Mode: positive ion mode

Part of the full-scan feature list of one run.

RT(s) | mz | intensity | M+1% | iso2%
949 | 395.223 | 2.9e2 | 27 | 52
949 | 566.566 | 8.3e1 | - | -
950 | 594.587 | 7.4e1 | - | -
953 | 564.551 | 7.8e1 | - | -
954 | 578.563 | 8.2e1 | - | -
955 | 338.346 | 9.2e1 | - | -
955 | 592.584 | 8.9e1 | - | -
956 | 580.583 | 8.1e1 | - | -
958 | 284.289 | 1.0e3 | - | -
958 | 285.298 | 2.8e2 | - | -
959 | 552.547 | 7.7e1 | - | -
961 | 250.178 | 9.6e1 | - | -
961 | 580.575 | 8.1e1 | - | -
961 | 228.197 | 9.2e1 | - | -
962 | 310.735 | 2.8e2 | - | -
962 | 367.287 | 2.4e2 | - | -
962 | 606.597 | 8.2e1 | - | -
963 | 310.283 | 2.2e3 | - | -
963 | 311.308 | 1.3e3 | 14 | -
963 | 293.285 | 3.0e2 | - | -
963 | 310.813 | 2.4e2 | - | -
963 | 619.612 | 2.2e2 | 64 | 23
964 | 222.148 | 1.0e2 | - | -
964 | 566.557 | 8.1e1 | - | -
964 | 608.611 | 7.3e1 | - | -
966 | 604.585 | 7.3e1 | - | -
968 | 564.552 | 8.1e1 | - | -
968 | 632.611 | 7.4e1 | - | -
971 | 337.330 | 5.4e2 | - | -
971 | 580.583 | 9.1e1 | - | -
972 | 319.299 | 5.1e2 | - | -
972 | 320.307 | 1.3e2 | - | -
972 | 338.344 | 1.2e2 | 25 | -
973 | 144.984 | 8.1e1 | - | -
973 | 564.547 | 7.5e1 | - | -
974 | 580.578 | 9.0e1 | - | -
976 | 611.169 | 1.3e2 | 60 | 58
976 | 633.150 | 3.0e3 | 54 | 39
976 | 628.194 | 2.5e3 | 52 | 39
976 | 642.212 | 8.4e2 | 62 | 45
976 | 371.102 | 7.2e2 | - | -
976 | 649.125 | 4.3e2 | 56 | 52
976 | 445.124 | 3.1e2 | - | -
976 | 372.103 | 3.0e2 | - | -
976 | 223.064 | 3.0e2 | - | -
976 | 593.161 | 2.2e2 | 59 | 44
976 | 373.099 | 2.0e2 | - | -
976 | 355.070 | 1.7e2 | - | -
976 | 447.124 | 9.9e1 | - | -
976 | 660.229 | 8.9e1 | - | -
976 | 646.205 | 7.4e1 | - | -
977 | 656.225 | 7.9e2 | 58 | 39
977 | 594.597 | 9.0e1 | - | -
978 | 608.606 | 7.3e1 | - | -
978 | 578.564 | 7.9e1 | - | -
978 | 566.561 | 7.9e1 | - | -
980 | 594.588 | 7.6e1 | 60 | -
986 | 566.567 | 7.9e1 | 55 | -
988 | 622.629 | 7.5e1 | - | -
989 | 101.071 | 1.6e2 | - | -
992 | 324.327 | 2.7e2 | 21 | -
993 | 144.984 | 8.6e1 | - | -
994 | 610.187 | 8.4e1 | - | -
998 | 594.594 | 8.2e1 | - | -
998 | 580.578 | 8.0e1 | - | -
998 | 608.614 | 7.9e1 | - | -
1000 | 803.548 | 2.9e2 | 45 | -
1000 | 149.024 | 2.3e2 | - | -
1000 | 279.161 | 9.2e1 | 19 | -
1001 | 413.264 | 1.0e3 | 28 | -
1001 | 391.284 | 7.6e2 | 30 | -
1001 | 429.244 | 7.5e1 | - | -
1002 | 393.299 | 3.2e2 | 34 | -
1002 | 371.314 | 9.6e1 | - | -
1005 | 566.571 | 7.3e1 | - | -
1008 | 606.594 | 8.2e1 | - | -
1011 | 536.169 | 2.1e2 | 54 | 38
1012 | 566.559 | 8.9e1 | - | -
1014 | 608.607 | 7.7e1 | - | -
1014 | 620.611 | 7.7e1 | - | -
1018 | 716.242 | 9.3e1 | - | -
1019 | 708.173 | 1.8e2 | - | -
1019 | 709.172 | 1.4e2 | - | -
1019 | 702.218 | 4.0e2 | 63 | 52
1019 | 250.179 | 3.0e2 | - | -
1020 | 340.363 | 2.9e2 | - | -
1020 | 266.173 | 2.4e2 | - | -
1021 | 675.672 | 6.4e3 | 44 | -
1021 | 338.772 | 2.0e3 | - | -
1021 | 321.312 | 8.0e2 | - | -
1021 | 406.326 | 6.4e2 | - | -
1021 | 338.615 | 5.2e2 | - | -
1021 | 322.319 | 2.3e2 | 17 | -
1021 | 407.334 | 1.6e2 | - | -
1021 | 339.509 | 1.2e2 | - | -
1021 | 303.309 | 1.2e2 | - | -
1021 | 228.196 | 2.9e2 | - | -
1021 | 697.661 | 1.6e2 | 51 | -
1021 | 360.329 | 1.2e2 | - | -
1021 | 374.307 | 1.0e2 | - | -
